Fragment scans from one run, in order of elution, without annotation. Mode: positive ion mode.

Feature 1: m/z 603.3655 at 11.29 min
strong (>30%): 600.4678 601.4745 603.3650
medium (5-30%): 279.2365 503.4193 583.4644 584.4807 585.4836 587.4183 587.4930 601.3092 601.3964
weak (<5%): 123.1181 140.0446 149.0995 178.1216 187.1460 195.0990 247.2070 302.1934 306.2519 307.2532 346.8919 358.9814 384.1605 389.3171 416.3632 487.4126 513.4227 582.4593 583.4144 586.4352 588.5118 595.2648 599.4677 601.3426

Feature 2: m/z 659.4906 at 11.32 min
strong (>30%): 657.4659 659.4857
medium (5-30%): 363.2477 381.2614 621.4468 622.4719 625.4701 626.4841 639.4608 640.4794 641.4870 642.4810 643.4864 656.3782 656.4578 657.5333
weak (<5%): 118.0886 133.0915 135.1190 140.0681 190.1611 230.2626 270.2443 274.2617 303.2321 305.2409 338.2958 340.2649 351.2055 356.1914 507.3799 523.4146 537.4299 552.3428 594.3746 623.4473

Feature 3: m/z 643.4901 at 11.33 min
strong (>30%): 641.4745 643.4899
medium (5-30%): 640.4652
weak (<5%): 641.3836

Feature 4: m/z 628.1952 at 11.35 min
strong (>30%): 223.0597 224.0638 225.0391 285.0102 299.0620 355.0686 356.0704 371.0998
medium (5-30%): 132.1012 149.0474 167.0528 201.1463 207.0303 275.1950 281.0532 283.0297 287.0082 297.0785 298.2004 300.0683 301.0536 306.3150 359.0272 366.1133 372.1003 373.0959 445.1148 517.4537 611.4380 624.4125 625.4171 625.4462 625.4831 625.7452 626.2983 626.4804

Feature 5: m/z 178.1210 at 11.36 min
strong (>30%): 178.1201
medium (5-30%): 119.0483 133.0289 136.0898 137.0733 145.0865 150.1254 155.9279 155.9718 165.0926

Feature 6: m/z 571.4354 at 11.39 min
strong (>30%): 568.4062 569.4198 571.4313
medium (5-30%): 135.1171 149.1304 186.0692 191.0879 203.1397 279.2317 461.3597 553.4232 557.4530 569.3541 569.5314
weak (<5%): 126.0882 163.1104 189.1210 207.1408 243.1338 245.1460 245.2194 248.1699 259.2053 271.1948 319.2229 319.2498 375.3222 398.8383 433.5256 513.3781 551.4186 552.3937 557.4913 561.5895 568.5635 569.5872

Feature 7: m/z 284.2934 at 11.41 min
strong (>30%): 284.2908
medium (5-30%): 233.8974 238.2532
weak (<5%): 87.0462 93.0715 121.1008 222.8926 238.8734 242.1112 245.8706 267.1536 279.8948 282.2234 282.2737

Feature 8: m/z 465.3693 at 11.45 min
strong (>30%): 465.3702
weak (<5%): 83.0876 99.0872 127.0253 149.0880 155.0607 177.1663 226.1059 247.2353 264.1883 269.1271 272.8695 294.1305 322.2403 329.2375 335.1508 357.0810 368.3580 380.2057 396.2271 407.2052 408.1983 419.2981 422.9566 427.3089 436.3599 462.3112 462.3791 463.0151 463.1584 463.2115 463.2425 463.3406 463.3889

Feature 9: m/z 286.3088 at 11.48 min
strong (>30%): 286.3076
medium (5-30%): 95.0884 104.9241 124.0868 143.0874 219.0275 228.8956 229.1447 230.1298 230.8635 238.8747 240.8687 241.1622 243.8600 253.9091 261.8961 269.1646 269.8805 279.9055 284.3065 284.3315

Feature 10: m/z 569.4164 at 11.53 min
strong (>30%): 569.4156
medium (5-30%): 264.2707 567.4079
weak (<5%): 123.0766 145.0652 152.0860 177.1618 191.0972 204.0838 205.1577 226.9609 245.2359 248.0974 252.2702 256.3035 261.1718 262.1360 281.2294 283.2733 295.3694 342.2467 346.2578 432.2970 472.3282 511.3921 530.4429 530.5166 531.4307 548.4474 548.5441 549.4483 549.5403 551.4031 566.3381 566.3881 566.4398

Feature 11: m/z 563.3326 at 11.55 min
strong (>30%): 563.3330
medium (5-30%): 560.4724 561.4867
weak (<5%): 99.0806 118.0866 121.1099 158.1039 187.1547 235.1090 242.1505 252.9335 257.0743 264.2672 267.0710 268.2209 277.2061 279.2257 282.2758 321.2742 334.2700 402.3377 406.3823 413.3578 417.3285 463.3780 469.9004 482.7284 494.3625 542.4651 543.4688 544.4766 559.4117 560.3603 560.3879 560.4216 561.4178

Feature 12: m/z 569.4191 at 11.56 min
strong (>30%): 569.4171
medium (5-30%): 567.3560 567.4034
weak (<5%): 81.0729 119.0877 125.1322 127.0795 163.0730 166.0697 191.1040 204.0839 209.1163 219.1763 245.1566 246.1611 248.1684 261.1408 264.2657 270.9250 272.2018 275.2570 277.7658 284.1750 290.1879 294.3048 347.2986 421.1579 425.4361 430.1893 441.2965 548.5403 550.4785 551.3808 566.3817 566.4411 566.6022

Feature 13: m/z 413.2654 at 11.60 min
strong (>30%): 413.2621
medium (5-30%): 103.0514 109.0993 149.0944 163.1487 172.9097 173.1157 190.0241 201.1219 213.1137 215.1748 218.0373 240.9502 249.2547 252.0580 282.3165 291.2302 297.1137 299.2428 300.1457 301.1354 302.1404 317.1287 337.1591 393.3359 393.3651 394.3412 397.3133 411.1771 411.3029 411.3884
weak (<5%): 203.1801 340.3944 411.3533

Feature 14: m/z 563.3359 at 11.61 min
strong (>30%): 561.4889 563.3317
medium (5-30%): 149.1317 167.1045 264.2653 265.2738 293.2461 321.2796 542.5154 543.4395 543.4802 544.4778 560.3607 560.4052 560.4714 561.4105
weak (<5%): 95.0830 107.0863 121.0996 123.1157 154.0474 159.1156 223.1782 243.2037 252.2696 271.2607 279.1753 279.2271 280.2241 335.3017 391.3480 419.3173 442.3781 505.9981 548.5405 560.5311

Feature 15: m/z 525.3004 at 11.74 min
strong (>30%): 525.2994
medium (5-30%): 233.0580 469.2383
weak (<5%): 107.0684 139.0768 143.1825 167.1071 185.1108 186.0635 202.0849 205.1211 216.0249 218.0096 234.0705 245.0531 268.2607 273.0930 411.1504 412.1519 413.1697 425.2939 443.4218 445.7862 468.1897 468.2415 470.2359 470.2650 487.4391 504.4189 505.3936 506.4211 522.2996 522.5851 523.3326 523.3760 523.6049

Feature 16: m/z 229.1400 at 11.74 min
strong (>30%): 229.1390
medium (5-30%): 95.0868 112.0519 119.9758 147.9342 186.9412 186.9812 187.1113 189.1065

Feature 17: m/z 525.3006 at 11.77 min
strong (>30%): 525.3012
medium (5-30%): 216.0226 469.2372
weak (<5%): 116.0791 156.0607 163.1477 190.9112 202.0896 205.1185 213.0786 233.0603 242.2849 259.1284 263.2421 275.0925 291.1258 311.2975 331.2748 355.7027 392.2828 411.1601 412.1630 416.2603 467.5262 468.2349 469.2789 470.2451 474.3770 480.3893 485.3444 485.3637 486.3685 505.4333 522.5923 523.3765 523.5988

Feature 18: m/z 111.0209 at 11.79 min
strong (>30%): 88.0037 97.0103 98.0056 105.9973 106.0150 107.0131
medium (5-30%): 82.9846 96.0690

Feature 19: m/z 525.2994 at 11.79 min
strong (>30%): 525.2997
medium (5-30%): 233.0567 463.3792 485.3562 522.5973
weak (<5%): 126.1377 129.0696 140.0465 164.1015 173.1399 177.0931 191.0441 207.1406 216.0172 220.2236 221.1480 246.0576 251.1311 272.0882 273.0979 286.1440 299.1255 373.3134 468.2260 470.2475 472.2687 477.4196 486.3562 487.3701 490.4849 522.3539 522.4099 522.4689 523.3448 523.3937 523.5964

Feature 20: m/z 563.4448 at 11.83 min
strong (>30%): 101.0713 561.4885
medium (5-30%): 419.3940 525.4741 560.4667 561.4169
weak (<5%): 97.1021 102.0691 102.0866 121.1029 251.0801 258.1644 277.2227 463.3857 543.4753 544.4856 547.4406 560.3561 561.3659

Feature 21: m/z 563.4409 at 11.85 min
strong (>30%): 101.0717 561.4861
medium (5-30%): 102.0735 463.3759 543.4827 544.4869 560.3641 560.4732 561.4048
weak (<5%): 102.1222 121.1000 123.0807 235.2401 252.0760 258.1599 326.1299 336.2985 543.4430 548.5544

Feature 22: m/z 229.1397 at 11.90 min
strong (>30%): 229.1389
medium (5-30%): 140.9582 162.9957 168.0656 189.1078

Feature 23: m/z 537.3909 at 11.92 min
strong (>30%): 537.3921
medium (5-30%): 173.0931 258.1560 302.2207
weak (<5%): 95.0491 115.9724 174.0962 189.1209 191.1026 193.1540 195.0955 207.1713 224.2103 231.1733 243.1385 257.1483 259.1623 264.2327 276.1708 282.2762 283.9067 303.1917 303.2198 309.2746 359.2663 379.4400 481.3206 499.4668 501.4706 519.4272 520.4863 521.3798 522.4160 534.4670 535.3828 535.4261

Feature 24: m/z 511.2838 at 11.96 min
strong (>30%): 142.9379 509.3122
medium (5-30%): 81.0722 95.0881 121.1016 127.0781 139.0748 191.1777 199.1600 279.2290 287.2332 317.2502 318.1728 333.2759 335.2076 375.3444 389.3362 417.3692 457.3262 463.3765 464.3732 465.3431 508.5831 509.2688 509.5882
weak (<5%): 123.1108 161.1299 201.1647 301.2863 347.2865 373.3553 385.2464 445.3672 462.2467 497.4015 497.4536

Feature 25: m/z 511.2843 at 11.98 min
strong (>30%): 142.9381 463.3832 509.3166 511.2828
medium (5-30%): 85.0301 115.0742 120.0893 123.1185 127.0771 189.1234 189.1704 191.1047 219.1712 223.1427 261.2176 263.2065 264.2573 279.2321 282.2710 314.1310 323.2212 334.3613 417.3708 445.3664 451.4087 457.3280 463.3407 464.3828 478.3814 508.2516 508.4436 508.5629 509.1952 509.2453 509.4354 509.5506

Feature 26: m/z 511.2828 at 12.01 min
strong (>30%): 142.9376
medium (5-30%): 95.1023 109.1028 139.0760 143.9401 151.1165 160.9481 171.1201 183.0430 191.1449 203.0683 208.2058 240.0900 279.2290 289.7279 325.1243 332.8095 339.2879 357.2728 388.3104 413.3889 427.3596 445.3668 463.3706 464.3843 469.3646 473.4335 488.8177 492.3192 497.3874 502.5139 508.5987 509.2178 509.3147 509.3694 511.2889

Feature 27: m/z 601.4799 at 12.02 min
strong (>30%): 599.4602 601.4874
medium (5-30%): 95.0869 97.0998 101.0735 119.0831 131.0854 133.0618 135.0804 208.9312 277.2164 279.2328 305.2421 346.2755 365.2690 366.2773 389.2922 490.3567 523.4575 541.3716 581.4586 583.4737 584.4675 585.4882 586.4908 587.5220 598.3994 598.4456 599.7355
weak (<5%): 107.0899 206.1620 229.1469 238.1609 251.2033 257.8751 418.3453

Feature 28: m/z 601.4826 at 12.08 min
strong (>30%): 598.4535 599.4565 601.4810
medium (5-30%): 81.0737 115.0844 119.0862 125.1005 135.1217 181.0974 181.1165 243.2068 263.2332 265.2171 279.2325 293.1606 331.2753 331.3021 357.2750 382.3130 388.2954 457.3736 473.3616 483.3863 521.4255 533.0607 538.4216 543.3526 558.4700 582.4570 583.4658 585.4834 586.4810 587.3943 587.5040 599.3501
weak (<5%): 97.0661

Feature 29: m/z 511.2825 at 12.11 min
strong (>30%): 142.9378
medium (5-30%): 111.1187 123.0820 124.1239 125.1006 127.8915 137.0915 137.1291 144.9459 163.1521 179.1083 194.0921 204.0653 319.2643 400.8389 459.3530 493.4560 508.4838 508.5466 508.5806 509.3640 511.2778
weak (<5%): 121.0998 132.0785 135.1183 160.9485 167.0667 167.0992 201.1593 291.2613 318.2503 420.3809 435.4782 440.4810 508.3929 509.7156

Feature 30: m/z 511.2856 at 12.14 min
strong (>30%): 142.9386 511.2846
medium (5-30%): 152.1490 185.1361 196.0305 238.1009 256.2607 259.8129 279.2344 319.2543 337.2513 384.2679 441.3297 463.3747 464.3589 465.2274 468.2623 473.4061 506.2309 508.6022 509.3497 509.5402
weak (<5%): 123.0433 125.1309 139.0381 143.9428 157.0482 233.1413 234.9739 243.1700 274.2681 390.3010 405.2969 466.3870 490.4128 496.1123

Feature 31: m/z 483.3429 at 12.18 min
strong (>30%): 483.3435
medium (5-30%): 399.2892 419.3415 441.3026 468.3211 480.5448
weak (<5%): 86.0664 87.0494 141.0045 190.1086 205.1606 217.0439 228.1618 278.1308 307.1816 309.2919 311.2542 320.1432 337.2406 361.2115 361.3015 373.3036 375.2093 427.2773 427.4277 437.3470 438.3430 439.3424 464.4914 465.3180 468.2727 469.3449 480.3358 480.5189 481.2493 481.5188

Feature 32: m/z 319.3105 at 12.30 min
strong (>30%): 319.3078
weak (<5%): 122.0836 123.0932 135.0852 150.0614 165.1277 167.0736 175.0983 181.1516 254.8685 266.1889 288.9101 291.9151 301.2945 303.2751 305.2849 307.1782

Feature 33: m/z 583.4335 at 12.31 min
strong (>30%): 581.4167 583.4316
medium (5-30%): 95.0847 135.1187 243.2152 264.2709 564.5360 568.4802 580.4543
weak (<5%): 79.0572 110.1072 167.1092 167.1396 173.1403 179.1803 183.1200 189.1595 197.1425 201.1553 215.1822 251.1960 252.1956 264.3076 265.2112 265.2746 293.2454 303.2333 331.2553 402.0371 433.4156 437.3206 441.3462 509.3584 525.3510 545.4734 580.4982

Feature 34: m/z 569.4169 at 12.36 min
strong (>30%): 569.4142
medium (5-30%): 191.1044 262.1542 290.1839 566.4131 567.3995
weak (<5%): 81.0739 119.9565 138.0621 159.1169 160.0682 164.9204 174.1395 175.0672 187.0780 207.1321 210.8467 228.1588 263.1652 264.1568 264.2698 282.2794 292.1944 300.2931 329.2411 337.1725 348.2581 349.3345 383.3292 388.3986 439.1817 440.6708 471.9808 566.4650 566.5485 567.3349

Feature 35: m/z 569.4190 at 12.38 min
strong (>30%): 569.4165
medium (5-30%): 101.0725 110.0324 165.0555 177.0898 262.1556 282.2724 290.1833 464.5105 566.4641 566.5519 567.4075 567.4639 567.5917
weak (<5%): 121.1031 123.1159 125.0956 136.0757 147.1241 154.0922 219.1759 223.1994 258.2160 262.1839 263.1605 265.2528 269.1783 287.0147 351.3705 429.1854 429.3490 513.4713 527.4299 548.5281 549.5116 554.4597

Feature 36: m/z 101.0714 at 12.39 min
strong (>30%): 101.0720
medium (5-30%): 100.0771
weak (<5%): 101.1706

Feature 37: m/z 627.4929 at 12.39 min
strong (>30%): 625.4752 627.4947
medium (5-30%): 607.4737 609.4898 624.4670 625.4072
weak (<5%): 318.2157 331.2548 346.2464 348.2601 625.3322

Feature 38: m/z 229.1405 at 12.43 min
strong (>30%): 229.1424
medium (5-30%): 124.0750 150.0607 184.8857 210.0563 213.1110 214.1100

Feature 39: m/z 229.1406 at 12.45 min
strong (>30%): 229.1410
medium (5-30%): 181.9749 189.1134 190.1066
weak (<5%): 148.0831 211.1201

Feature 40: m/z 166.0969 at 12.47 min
strong (>30%): 124.0864 166.0954
medium (5-30%): 124.0684 125.0838 148.1087 149.0672 150.0663

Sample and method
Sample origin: Mus musculus
Mass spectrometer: maXis
Preparation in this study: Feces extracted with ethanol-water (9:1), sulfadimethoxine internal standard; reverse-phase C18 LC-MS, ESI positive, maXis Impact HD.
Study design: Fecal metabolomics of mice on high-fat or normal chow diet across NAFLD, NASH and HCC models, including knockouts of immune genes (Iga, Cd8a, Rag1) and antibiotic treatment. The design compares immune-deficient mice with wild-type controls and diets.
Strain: FVB
Method: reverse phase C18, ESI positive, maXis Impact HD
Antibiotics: none
Extract: ethanol-water (9:1)
Time: 5 months
Health: NASH driven HCC, TGFbrko
Treatment: high-fat diet
Material: feces
Project: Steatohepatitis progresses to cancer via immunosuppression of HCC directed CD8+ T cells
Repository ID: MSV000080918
